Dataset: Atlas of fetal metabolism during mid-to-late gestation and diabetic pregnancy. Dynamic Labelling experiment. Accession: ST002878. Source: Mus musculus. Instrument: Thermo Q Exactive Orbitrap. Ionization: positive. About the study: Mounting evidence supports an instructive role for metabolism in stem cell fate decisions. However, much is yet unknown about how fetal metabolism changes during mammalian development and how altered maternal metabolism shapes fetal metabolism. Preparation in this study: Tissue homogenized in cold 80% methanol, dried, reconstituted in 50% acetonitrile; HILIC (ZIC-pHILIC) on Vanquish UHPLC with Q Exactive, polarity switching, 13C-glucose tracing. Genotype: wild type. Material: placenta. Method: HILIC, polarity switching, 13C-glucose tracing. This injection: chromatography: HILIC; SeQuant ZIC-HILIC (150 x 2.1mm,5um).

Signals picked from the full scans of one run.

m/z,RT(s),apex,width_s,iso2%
483.990,657,3.3e4,16,-
609.093,657,3.0e4,13,-
404.174,657,2.9e4,23,-
650.046,657,2.8e4,13,-
466.012,657,2.2e4,26,-
163.107,657,2.1e4,23,-
634.085,657,1.6e4,13,-
152.056,657,1.6e4,16,-
219.134,657,7.7e3,19,-
138.066,657,4.5e3,20,-
102.092,660,6.3e4,29,-
185.990,660,7.5e3,69,-
380.893,660,6.9e3,66,-
202.647,660,6.3e3,13,-
212.075,660,5.6e3,20,-
286.273,660,3.9e3,20,-
103.087,660,3.5e3,23,-
322.992,664,5.2e4,20,12
326.002,664,1.6e4,16,-
384.966,664,1.3e4,13,-
329.012,664,1.2e4,20,-
365.994,664,6.2e3,20,-
186.185,664,3.7e3,23,-
362.984,667,2.5e4,20,-
341.002,667,1.7e4,20,-
369.004,667,5.3e3,20,-
144.102,670,1.1e5,23,-
126.022,670,4.1e4,13,-
227.102,670,5.3e3,53,-
210.113,670,3.5e3,33,-
372.215,673,8.1e4,17,-
84.081,673,4.4e4,17,-
183.110,673,4.3e4,17,-
328.074,673,3.6e4,13,-
98.097,673,3.5e4,23,-
116.107,673,2.6e4,23,-
143.118,673,1.9e4,17,-
205.092,673,1.7e4,17,-
119.085,673,8.7e3,30,-
93.070,673,4.4e3,40,-
229.199,673,4.3e3,56,-
300.891,673,3.7e3,36,-
314.304,673,3.4e3,36,-
128.953,677,1.1e5,20,-
162.125,677,2.2e4,17,-
161.123,677,1.5e4,20,-
124.937,677,7.7e3,66,-
536.163,677,5.3e3,53,-
395.918,677,4.7e3,46,-
334.910,677,4.3e3,17,-
142.938,677,4.3e3,30,-
276.920,677,4.1e3,20,-
179.990,677,4.0e3,46,-
209.154,677,3.1e3,33,-
142.948,680,4.8e4,72,-
306.075,680,3.6e4,13,-
72.081,680,1.9e4,56,-
328.057,680,1.7e4,13,-
378.900,680,5.3e3,53,-
303.902,680,4.8e3,37,-
298.902,680,3.6e3,30,-
255.097,683,2.7e4,20,-
382.875,683,1.1e4,53,-
203.150,683,1.0e4,20,-
138.068,683,9.6e3,13,-
218.149,683,9.4e3,36,-
300.928,683,7.3e3,63,-
184.133,683,3.9e3,33,-
235.169,683,3.6e3,30,-
130.123,683,3.5e3,27,-
144.927,687,3.0e4,56,-
304.899,687,1.5e4,50,-
391.959,687,1.0e4,66,-
617.105,687,1.0e4,23,-
318.938,687,1.0e4,66,-
186.912,687,9.3e3,50,-
116.098,687,7.9e3,17,-
180.904,687,7.4e3,69,-
375.936,687,6.0e3,66,-
124.059,687,5.5e3,30,-
324.898,687,5.3e3,56,-
266.914,687,5.2e3,63,-
138.091,687,4.6e3,66,-
434.037,687,4.1e3,36,-
226.904,687,3.9e3,23,-
233.149,690,1.1e5,20,14
254.170,690,9.0e4,20,-
193.094,690,7.8e4,46,-
256.176,690,4.6e4,17,-
239.169,690,4.4e4,20,-
234.133,690,3.7e4,20,-
220.925,690,3.3e4,63,-
215.139,690,2.7e4,20,-
405.198,690,2.6e4,69,-
198.112,690,2.2e4,20,-
131.118,690,2.2e4,20,-
209.068,690,1.9e4,33,-
396.915,690,1.8e4,69,-
374.902,690,1.8e4,43,-
240.153,690,1.4e4,16,-
